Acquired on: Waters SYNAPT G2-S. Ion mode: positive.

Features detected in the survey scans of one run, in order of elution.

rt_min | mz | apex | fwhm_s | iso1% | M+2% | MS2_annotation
1.92 | 129.055 | 1.4e4 | 29 | - | - |
1.92 | 152.107 | 1.2e4 | 16 | - | - |
1.92 | 237.123 | 1.2e4 | 16 | - | - |
1.92 | 192.102 | 1.1e4 | 20 | - | - |
1.92 | 171.064 | 1.1e4 | 20 | - | - |
1.92 | 279.134 | 9.9e3 | 20 | - | - |
1.92 | 238.107 | 9.7e3 | 16 | - | - |
1.92 | 303.094 | 7.4e3 | 24 | - | - |
1.92 | 194.117 | 6.3e3 | 16 | - | - |
1.92 | 126.092 | 6.1e3 | 16 | - | - |
1.92 | 222.075 | 6.0e3 | 29 | - | - |
1.92 | 107.050 | 5.6e3 | 20 | - | - |
1.92 | 240.122 | 5.5e3 | 16 | - | - |
1.92 | 218.081 | 5.4e3 | 24 | - | - |
1.92 | 192.065 | 5.2e3 | 20 | - | - |
1.92 | 206.118 | 4.3e3 | 20 | - | - |
1.92 | 135.044 | 4.1e3 | 25 | - | - |
1.92 | 232.096 | 4.1e3 | 25 | - | - |
1.92 | 224.091 | 3.9e3 | 25 | - | - |
1.92 | 254.101 | 3.3e3 | 34 | - | - |
1.92 | 243.084 | 2.9e3 | 20 | - | - |
1.92 | 112.038 | 2.6e3 | 12 | - | - |
1.92 | 299.109 | 2.6e3 | 24 | - | - |
1.92 | 204.102 | 2.5e3 | 37 | - | - |
1.92 | 241.069 | 2.5e3 | 25 | - | - |
1.92 | 339.068 | 2.3e3 | 29 | - | - |
1.92 | 169.133 | 2.1e3 | 29 | - | - |
1.92 | 140.070 | 2.0e3 | 49 | - | - |
1.98 | 181.072 | 2.2e6 | 17 | - | - |
1.98 | 275.110 | 5.7e4 | 29 | - | - |
1.98 | 132.045 | 4.4e4 | 17 | 10 | - |
1.98 | 201.123 | 3.8e4 | 25 | - | - |
1.98 | 207.110 | 2.6e4 | 12 | - | - |
1.98 | 195.112 | 2.3e4 | 20 | - | - |
1.98 | 255.134 | 1.3e4 | 17 | - | - |
1.98 | 283.127 | 1.1e4 | 32 | - | - |
1.98 | 248.130 | 1.0e4 | 17 | - | - |
1.98 | 369.080 | 9.6e3 | 17 | - | - |
1.98 | 130.050 | 8.5e3 | 24 | - | - |
1.98 | 209.128 | 7.9e3 | 24 | - | - |
1.98 | 172.097 | 7.8e3 | 16 | - | - |
1.98 | 255.084 | 7.1e3 | 24 | - | - |
1.98 | 229.118 | 6.9e3 | 29 | - | - |
1.98 | 176.070 | 6.5e3 | 29 | - | - |
1.98 | 213.123 | 6.2e3 | 24 | - | - |
1.98 | 267.132 | 5.9e3 | 12 | - | - |
1.98 | 250.108 | 5.8e3 | 25 | - | - |
1.98 | 199.021 | 5.7e3 | 57 | - | - |
1.98 | 269.111 | 5.5e3 | 20 | - | - |
1.98 | 163.039 | 5.4e3 | 29 | - | - |
1.98 | 156.077 | 5.3e3 | 16 | - | - |
1.98 | 122.025 | 5.3e3 | 24 | - | - |
1.98 | 277.116 | 4.7e3 | 25 | - | - |
1.98 | 224.128 | 4.7e3 | 24 | - | - |
1.98 | 367.100 | 4.2e3 | 20 | - | - |
1.98 | 222.112 | 4.0e3 | 29 | - | - |
1.98 | 383.094 | 4.0e3 | 34 | - | - |
1.98 | 244.095 | 3.9e3 | 32 | - | - |
1.98 | 234.076 | 3.9e3 | 24 | - | - |
1.98 | 183.113 | 3.8e3 | 20 | - | - |
1.98 | 150.055 | 3.6e3 | 34 | - | - |
1.98 | 155.070 | 3.6e3 | 24 | - | - |
1.98 | 154.086 | 3.4e3 | 25 | - | - |
1.98 | 178.123 | 3.3e3 | 29 | - | - |
1.98 | 322.132 | 3.0e3 | 16 | - | - |
1.98 | 292.118 | 3.0e3 | 29 | - | - |
1.98 | 212.128 | 2.6e3 | 20 | - | - |
1.98 | 240.085 | 2.2e3 | 32 | - | - |
1.98 | 366.117 | 2.1e3 | 41 | - | - |
1.98 | 262.106 | 2.1e3 | 32 | - | - |
1.98 | 236.128 | 2.1e3 | 29 | - | - |
2.04 | 188.071 | 3.3e5 | 16 | - | - |
2.04 | 316.175 | 2.1e5 | 16 | - | - |
2.04 | 146.060 | 1.5e5 | 16 | - | - |
2.04 | 151.039 | 1.4e5 | 16 | - | - |
2.04 | 144.081 | 5.0e4 | 20 | - | - |
2.04 | 118.065 | 4.3e4 | 16 | - | - |
2.04 | 302.195 | 4.0e4 | 16 | - | - |
2.04 | 205.097 | 2.5e4 | 16 | - | - |
2.04 | 309.141 | 2.5e4 | 12 | - | - |
2.04 | 143.072 | 2.1e4 | 17 | - | - |
2.04 | 344.206 | 2.0e4 | 16 | - | - |
2.04 | 281.149 | 1.5e4 | 24 | - | - |
2.04 | 123.044 | 1.4e4 | 16 | - | - |
2.04 | 134.060 | 1.2e4 | 16 | - | - |
2.04 | 245.099 | 1.1e4 | 12 | - | - |
2.04 | 197.092 | 1.0e4 | 20 | - | - |
2.04 | 137.060 | 1.0e4 | 29 | - | - |
2.04 | 190.086 | 1.0e4 | 16 | - | - |
2.04 | 269.149 | 7.1e3 | 32 | - | - |
2.04 | 423.088 | 6.7e3 | 12 | - | - |
2.04 | 286.140 | 6.4e3 | 16 | - | - |
2.04 | 139.039 | 5.9e3 | 34 | - | - |
2.04 | 160.076 | 5.0e3 | 32 | - | - |
2.04 | 223.058 | 4.8e3 | 41 | - | - |
2.04 | 167.070 | 4.3e3 | 20 | - | - |
2.04 | 111.045 | 4.3e3 | 25 | - | - |
2.04 | 257.100 | 4.2e3 | 29 | - | - |
2.04 | 252.123 | 4.0e3 | 29 | - | - |
2.04 | 253.068 | 3.9e3 | 34 | - | - |
2.04 | 230.117 | 3.9e3 | 16 | - | - |
2.04 | 352.102 | 3.9e3 | 29 | - | - |
2.04 | 437.104 | 3.7e3 | 20 | - | - |
2.04 | 169.049 | 3.6e3 | 25 | - | - |
2.04 | 211.108 | 3.6e3 | 29 | - | - |
2.04 | 198.113 | 3.5e3 | 29 | - | - |
2.04 | 141.056 | 3.3e3 | 29 | - | - |
2.04 | 234.113 | 3.1e3 | 25 | - | - |
2.04 | 283.077 | 2.4e3 | 29 | - | - |
2.04 | 199.095 | 2.2e3 | 53 | - | - |
2.04 | 439.120 | 2.2e3 | 17 | - | - |
2.04 | 216.102 | 2.1e3 | 57 | - | - |
2.04 | 264.123 | 2.1e3 | 53 | - | - |
2.04 | 183.065 | 2.1e3 | 53 | - | - |
2.12 | 395.094 | 8.0e4 | 17 | - | - |
2.12 | 338.086 | 2.1e4 | 20 | 23 | - |
2.12 | 153.055 | 1.9e4 | 17 | - | - |
2.12 | 162.055 | 1.4e4 | 17 | - | - |
2.12 | 197.128 | 1.4e4 | 17 | - | - |
2.12 | 194.081 | 1.1e4 | 20 | - | - |
2.12 | 235.107 | 1.0e4 | 12 | - | - |
2.12 | 346.221 | 1.0e4 | 20 | - | - |
2.12 | 125.060 | 8.7e3 | 16 | - | - |
2.12 | 147.044 | 7.2e3 | 20 | - | - |
2.12 | 127.039 | 7.1e3 | 20 | - | - |
2.12 | 210.112 | 6.9e3 | 29 | - | - |
2.12 | 195.064 | 6.4e3 | 20 | - | - |
2.12 | 165.054 | 6.1e3 | 29 | - | - |
2.12 | 295.126 | 6.1e3 | 29 | - | - |
2.12 | 425.141 | 5.9e3 | 17 | 27 | - |
2.12 | 261.123 | 5.2e3 | 20 | - | - |
2.12 | 371.095 | 5.2e3 | 16 | - | - |
2.12 | 151.075 | 4.8e3 | 37 | - | - |
2.12 | 208.097 | 4.6e3 | 34 | - | - |
2.12 | 567.129 | 4.4e3 | 20 | - | - |
2.12 | 236.091 | 3.9e3 | 34 | - | - |
2.12 | 377.083 | 3.1e3 | 20 | - | - |
2.12 | 295.165 | 3.1e3 | 20 | - | - |
2.12 | 327.140 | 3.0e3 | 13 | - | - |
2.12 | 119.049 | 2.6e3 | 37 | - | - |
2.12 | 246.112 | 2.5e3 | 29 | - | - |
2.12 | 306.134 | 2.2e3 | 37 | - | - |
2.18 | 360.201 | 1.3e4 | 17 | - | - |
2.18 | 252.085 | 7.3e3 | 22 | - | - |
2.18 | 263.139 | 7.0e3 | 25 | - | - |
2.18 | 193.049 | 6.1e3 | 29 | - | - |
2.18 | 179.070 | 5.9e3 | 25 | - | - |
2.18 | 273.094 | 5.8e3 | 24 | - | - |
2.18 | 149.060 | 5.6e3 | 32 | - | - |
2.18 | 227.139 | 5.2e3 | 37 | - | - |
2.18 | 219.063 | 4.6e3 | 22 | - | - |
2.18 | 205.048 | 4.1e3 | 12 | - | - |
2.18 | 409.110 | 3.9e3 | 25 | - | - |
2.18 | 365.084 | 3.8e3 | 29 | - | - |
2.18 | 379.099 | 3.0e3 | 12 | - | - |
2.18 | 357.115 | 2.8e3 | 12 | - | - |
2.18 | 211.095 | 2.6e3 | 29 | - | - |
2.18 | 297.141 | 2.5e3 | 41 | - | - |
2.18 | 181.086 | 2.4e3 | 44 | - | - |
2.18 | 202.086 | 2.2e3 | 41 | - | - |
2.18 | 189.053 | 2.1e3 | 32 | - | - |
2.26 | 399.126 | 2.2e4 | 22 | - | - |
2.26 | 188.107 | 1.6e4 | 25 | - | - |
2.26 | 109.029 | 1.6e4 | 32 | - | - |
2.26 | 423.126 | 1.1e4 | 13 | 22 | - |
2.26 | 317.120 | 8.5e3 | 17 | - | - |
2.26 | 225.073 | 7.3e3 | 20 | - | - |
2.26 | 237.074 | 7.1e3 | 49 | - | - |
2.26 | 381.078 | 5.9e3 | 37 | - | - |
2.26 | 235.058 | 4.9e3 | 22 | - | - |
2.26 | 225.123 | 4.8e3 | 32 | - | - |
2.26 | 214.087 | 3.5e3 | 25 | - | - |
2.26 | 313.125 | 3.3e3 | 22 | - | - |
2.26 | 279.092 | 2.7e3 | 24 | - | - |
2.26 | 359.132 | 2.7e3 | 66 | - | - |
2.26 | 407.094 | 2.5e3 | 34 | - | - |
2.26 | 233.080 | 2.1e3 | 45 | - | - |
2.26 | 289.124 | 2.1e3 | 37 | - | - |
2.32 | 130.050 | 2.2e5 | 12 | - | - |
2.32 | 243.134 | 1.6e5 | 20 | - | - |
2.32 | 248.091 | 3.8e4 | 12 | - | - |
2.32 | 129.066 | 3.3e4 | 20 | - | - |
2.32 | 226.107 | 2.9e4 | 25 | - | - |
2.32 | 330.191 | 2.6e4 | 12 | - | - |
2.32 | 136.076 | 2.4e4 | 12 | - | - |
2.32 | 247.108 | 2.2e4 | 17 | - | - |
2.32 | 147.077 | 2.2e4 | 17 | - | - |
2.32 | 263.103 | 1.5e4 | 29 | - | - |
2.32 | 220.060 | 1.3e4 | 29 | - | - |
2.32 | 401.141 | 1.1e4 | 17 | - | - |
2.32 | 207.065 | 8.0e3 | 17 | - | - |
2.32 | 219.113 | 7.1e3 | 20 | - | - |
2.32 | 158.060 | 6.8e3 | 20 | - | - |
2.32 | 174.055 | 3.3e3 | 17 | - | - |
2.32 | 284.092 | 2.5e3 | 24 | - | - |
2.32 | 139.076 | 2.1e3 | 46 | - | - |
2.40 | 287.100 | 3.5e5 | 12 | - | - |
2.40 | 118.066 | 3.4e5 | 15 | - | - |
2.40 | 265.116 | 1.8e5 | 15 | 10 | 3 | C13H16N2O4 [M+H]+
2.40 | 177.055 | 6.3e4 | 20 | 10 | - |
2.40 | 152.071 | 3.2e4 | 15 | - | - |
2.40 | 145.029 | 3.0e4 | 15 | - | - |
2.40 | 164.071 | 2.3e4 | 15 | - | - |
2.40 | 123.044 | 2.1e4 | 15 | - | - |
2.40 | 241.104 | 1.7e4 | 20 | - | - |
2.40 | 393.078 | 1.3e4 | 20 | - | - |
2.40 | 186.054 | 1.1e4 | 15 | - | - |
2.40 | 350.085 | 1.0e4 | 29 | - | - |
2.40 | 270.074 | 8.8e3 | 24 | - | - |
2.40 | 180.065 | 8.1e3 | 32 | - | - |
2.40 | 353.082 | 8.1e3 | 24 | - | - |
2.40 | 117.034 | 7.9e3 | 20 | - | - |
2.40 | 181.098 | 7.0e3 | 20 | - | - |
2.40 | 425.177 | 6.6e3 | 20 | 22 | - |
2.40 | 237.124 | 6.4e3 | 32 | - | - |
2.40 | 309.084 | 5.8e3 | 12 | - | - |
2.40 | 289.105 | 5.1e3 | 15 | - | - |
2.40 | 246.074 | 4.7e3 | 29 | - | - |
2.40 | 263.089 | 3.8e3 | 37 | - | - |
2.40 | 293.099 | 2.7e3 | 24 | - | - |
2.40 | 385.110 | 2.3e3 | 44 | - | - |
2.46 | 340.175 | 4.4e4 | 20 | 17 | - |
2.46 | 391.099 | 4.1e4 | 29 | - | - |
2.46 | 147.044 | 1.8e4 | 17 | - | - |
2.46 | 309.141 | 1.5e4 | 29 | - | - |
2.46 | 316.121 | 1.4e4 | 20 | - | - |
2.46 | 229.105 | 1.3e4 | 17 | - | - |
2.46 | 105.070 | 7.5e3 | 17 | - | - |
2.46 | 342.190 | 6.5e3 | 29 | - | - |
2.46 | 278.141 | 5.7e3 | 29 | - | - |
2.46 | 395.130 | 3.8e3 | 25 | - | - |
2.46 | 311.146 | 3.3e3 | 32 | - | - |
2.46 | 197.117 | 3.1e3 | 25 | - | - |
2.46 | 393.114 | 3.0e3 | 37 | - | - |
2.46 | 549.119 | 3.0e3 | 29 | - | - |
2.46 | 249.074 | 2.9e3 | 20 | - | - |
2.46 | 183.101 | 2.8e3 | 25 | - | - |
2.46 | 209.080 | 2.3e3 | 45 | - | - |
2.52 | 283.115 | 7.5e4 | 33 | - | - |
2.52 | 146.060 | 3.5e4 | 15 | - | - |
2.52 | 326.196 | 1.0e4 | 15 | - | - |
2.52 | 435.089 | 4.5e3 | 29 | - | - |
2.52 | 308.149 | 4.4e3 | 29 | - | - |
2.52 | 318.227 | 3.5e3 | 15 | - | - |
2.52 | 161.096 | 2.1e3 | 24 | - | - |
2.52 | 189.091 | 2.1e3 | 57 | - | - |
2.60 | 302.196 | 7.7e4 | 17 | 16 | - |
2.60 | 239.089 | 1.2e4 | 17 | - | - |
2.60 | 162.055 | 9.3e3 | 24 | - | - |
2.60 | 316.210 | 3.3e3 | 17 | - | - |
2.60 | 335.073 | 3.3e3 | 29 | - | - |
2.60 | 269.135 | 3.2e3 | 29 | - | - |
2.66 | 225.110 | 1.0e5 | 17 | - | - |
2.66 | 135.044 | 2.6e4 | 25 | - | - |
2.66 | 230.079 | 8.8e3 | 32 | - | - |
2.66 | 267.131 | 8.6e3 | 20 | - | - |
2.66 | 381.116 | 7.8e3 | 17 | - | - |
2.66 | 195.064 | 6.6e3 | 24 | - | - |
2.66 | 149.096 | 6.3e3 | 17 | - | - |
2.66 | 205.086 | 5.8e3 | 17 | - | - |
2.66 | 247.094 | 5.2e3 | 24 | - | - |
2.66 | 260.090 | 2.6e3 | 32 | - | - |
2.66 | 371.130 | 2.1e3 | 40 | - | - |
2.74 | 328.211 | 2.3e4 | 17 | 20 | - |
2.74 | 374.084 | 1.9e4 | 17 | - | - |
2.74 | 211.144 | 1.2e4 | 29 | - | - |
2.74 | 266.101 | 8.5e3 | 24 | - | - |
2.74 | 260.185 | 8.4e3 | 13 | - | - |
2.74 | 119.086 | 2.6e3 | 20 | - | - |
2.74 | 137.096 | 2.5e3 | 21 | - | - |
2.88 | 199.021 | 1.0e4 | 15 | - | - |
2.88 | 193.086 | 5.6e3 | 15 | - | - |
2.88 | 151.076 | 4.8e3 | 15 | - | - |
2.88 | 109.065 | 3.8e3 | 25 | - | - |
2.88 | 290.100 | 3.1e3 | 29 | - | - |
2.88 | 197.079 | 2.2e3 | 20 | - | - |
2.93 | 519.218 | 1.1e5 | 15 | - | - |
2.93 | 229.121 | 5.7e3 | 15 | - | - |
2.93 | 265.105 | 5.6e3 | 25 | - | - |
2.93 | 307.115 | 3.2e3 | 20 | - | - |
2.93 | 194.080 | 3.1e3 | 12 | - | - |
2.93 | 249.111 | 3.1e3 | 17 | - | - |
2.93 | 219.101 | 2.4e3 | 17 | - | - |
2.93 | 297.131 | 2.1e3 | 25 | - | - |
2.99 | 344.206 | 4.4e4 | 15 | 16 | - |
2.99 | 279.131 | 4.2e4 | 12 | - | - |
2.99 | 221.079 | 1.0e4 | 15 | - | - |
2.99 | 383.130 | 8.2e3 | 24 | 18 | - |
2.99 | 137.060 | 6.3e3 | 20 | - | - |
2.99 | 240.123 | 5.8e3 | 28 | - | - |
2.99 | 163.075 | 4.1e3 | 28 | - | - |
2.99 | 274.105 | 3.2e3 | 28 | - | - |
2.99 | 235.095 | 3.0e3 | 44 | - | - |
3.07 | 399.125 | 2.1e4 | 17 | - | - |
3.07 | 239.089 | 1.8e4 | 24 | - | - |
3.07 | 223.094 | 9.5e3 | 17 | - | - |
3.07 | 407.093 | 7.6e3 | 17 | - | - |
3.07 | 343.135 | 4.7e3 | 28 | - | - |
3.13 | 209.079 | 7.3e3 | 17 | - | - |
3.13 | 123.081 | 7.3e3 | 17 | - | - |
3.13 | 316.211 | 5.6e3 | 21 | - | - |
3.13 | 120.081 | 5.4e3 | 25 | - | - |
3.13 | 207.100 | 3.7e3 | 45 | - | - |
3.13 | 463.119 | 2.4e3 | 17 | - | - |
3.13 | 396.168 | 2.1e3 | 37 | - | - |
3.21 | 367.134 | 8.2e3 | 17 | - | - |
3.21 | 291.131 | 8.2e3 | 21 | - | - |
3.21 | 269.149 | 3.6e3 | 21 | - | - |
3.21 | 323.157 | 3.4e3 | 25 | - | - |
3.21 | 395.131 | 3.2e3 | 17 | - | - |
3.21 | 463.157 | 3.2e3 | 20 | 33 | - |
3.21 | 304.155 | 3.0e3 | 20 | - | - |
3.27 | 191.070 | 3.7e4 | 17 | 12 | - |
3.27 | 235.057 | 4.7e3 | 17 | - | - |
3.27 | 209.115 | 3.2e3 | 40 | - | - |
3.27 | 151.039 | 2.5e3 | 20 | - | - |
3.35 | 387.161 | 8.8e3 | 15 | - | - |
3.35 | 206.081 | 7.2e3 | 15 | - | - |
3.35 | 130.065 | 3.3e3 | 15 | - | - |
3.35 | 427.156 | 3.2e3 | 33 | - | - |
3.41 | 284.185 | 1.8e4 | 12 | - | - |
3.41 | 272.185 | 1.6e4 | 15 | - | - |
3.41 | 330.227 | 1.3e4 | 16 | 16 | - |
3.41 | 363.068 | 2.9e3 | 23 | - | - |
3.41 | 473.197 | 2.5e3 | 12 | - | - |
3.46 | 165.091 | 1.6e4 | 20 | - | - |
3.46 | 385.146 | 6.7e3 | 23 | 19 | - |
3.46 | 287.146 | 2.7e3 | 33 | - | - |
3.54 | 135.044 | 1.0e4 | 16 | - | - |
3.54 | 181.086 | 7.9e3 | 16 | - | - |
3.54 | 153.091 | 4.0e3 | 28 | - | - |
3.54 | 135.081 | 3.8e3 | 16 | - | - |
3.54 | 243.061 | 2.8e3 | 20 | - | - |
3.54 | 205.085 | 2.3e3 | 16 | - | - |
3.54 | 163.075 | 2.2e3 | 16 | - | - |
3.54 | 447.196 | 2.0e3 | 16 | - | - |
3.60 | 171.081 | 1.2e4 | 16 | - | - |
3.60 | 346.222 | 1.2e4 | 13 | - | - |
3.60 | 462.232 | 1.2e4 | 23 | 26 | - |
3.68 | 332.242 | 1.3e4 | 23 | - | - |
3.68 | 337.089 | 1.2e4 | 33 | - | - |
3.68 | 115.055 | 3.8e3 | 16 | - | - |
3.68 | 450.175 | 2.1e3 | 25 | - | - |
3.74 | 349.089 | 1.8e4 | 25 | - | - |
3.74 | 391.099 | 5.2e3 | 16 | - | - |
3.74 | 199.021 | 3.3e3 | 16 | - | - |
3.74 | 305.136 | 2.1e3 | 20 | - | - |
3.82 | 483.146 | 2.9e4 | 12 | - | - |
3.82 | 267.121 | 1.4e4 | 15 | 15 | - |
3.82 | 302.196 | 1.3e4 | 12 | - | - |
3.82 | 130.066 | 1.1e4 | 20 | - | - |
3.82 | 307.114 | 4.5e3 | 32 | - | - |
3.82 | 328.211 | 4.4e3 | 23 | - | - |
3.82 | 207.101 | 3.7e3 | 15 | - | - |
3.82 | 249.111 | 3.6e3 | 20 | - | - |
3.82 | 231.101 | 2.3e3 | 20 | - | - |
3.82 | 369.151 | 2.2e3 | 23 | - | - |
3.88 | 477.135 | 3.4e3 | 12 | - | - |
3.88 | 383.130 | 3.2e3 | 16 | 18 | - |
3.88 | 165.055 | 2.4e3 | 25 | - | - |
3.88 | 316.211 | 2.3e3 | 33 | - | - |
3.93 | 131.049 | 1.1e5 | 15 | - | - |
3.93 | 103.055 | 6.4e4 | 15 | - | - |
3.93 | 118.066 | 8.7e3 | 15 | - | - |
3.93 | 241.068 | 7.5e3 | 20 | - | - |
3.93 | 449.141 | 5.3e3 | 15 | - | - |
3.93 | 481.130 | 3.2e3 | 20 | - | - |
3.93 | 263.089 | 3.2e3 | 15 | - | - |
3.93 | 497.124 | 2.2e3 | 20 | - | - |
4.01 | 415.098 | 1.0e4 | 16 | - | - |
4.01 | 185.115 | 5.1e3 | 20 | - | - |
4.01 | 171.081 | 4.7e3 | 16 | - | - |
4.01 | 251.126 | 2.4e3 | 16 | 12 | - |
4.01 | 421.110 | 2.1e3 | 12 | - | - |
4.07 | 425.142 | 3.8e3 | 20 | - | - |
4.21 | 265.104 | 6.8e3 | 16 | - | - |
4.21 | 211.095 | 2.6e3 | 12 | - | - |
4.21 | 367.136 | 2.4e3 | 16 | - | - |
4.29 | 239.139 | 2.0e4 | 36 | - | - | C12H19N2O3+
4.29 | 333.130 | 4.1e3 | 28 | - | - |
4.29 | 281.099 | 2.4e3 | 20 | - | - |
4.34 | 113.964 | 3.0e3 | 239 | - | - |
4.34 | 397.145 | 2.7e3 | 20 | - | - |
4.40 | 130.065 | 6.9e4 | 12 | - | - |
4.40 | 221.078 | 3.1e3 | 20 | - | - |
4.48 | 293.147 | 4.3e5 | 13 | - | - |
4.48 | 271.165 | 2.1e5 | 13 | - | - |
4.48 | 130.050 | 4.0e4 | 13 | 6 | - |
4.48 | 254.138 | 2.6e4 | 13 | - | - |
4.48 | 129.066 | 2.2e4 | 13 | - | - |
4.48 | 147.077 | 2.2e4 | 13 | - | - |
4.48 | 315.129 | 2.0e4 | 20 | - | - |
4.48 | 125.096 | 1.4e4 | 13 | 8 | - |
4.48 | 328.211 | 1.4e4 | 16 | - | - |
4.48 | 285.184 | 7.8e3 | 16 | - | - |
4.48 | 303.195 | 7.5e3 | 28 | 25 | - |
4.48 | 295.152 | 6.5e3 | 13 | - | - |
4.48 | 253.154 | 5.8e3 | 16 | - | - |
4.48 | 455.180 | 4.1e3 | 13 | - | - |
4.48 | 273.169 | 3.2e3 | 13 | - | - |
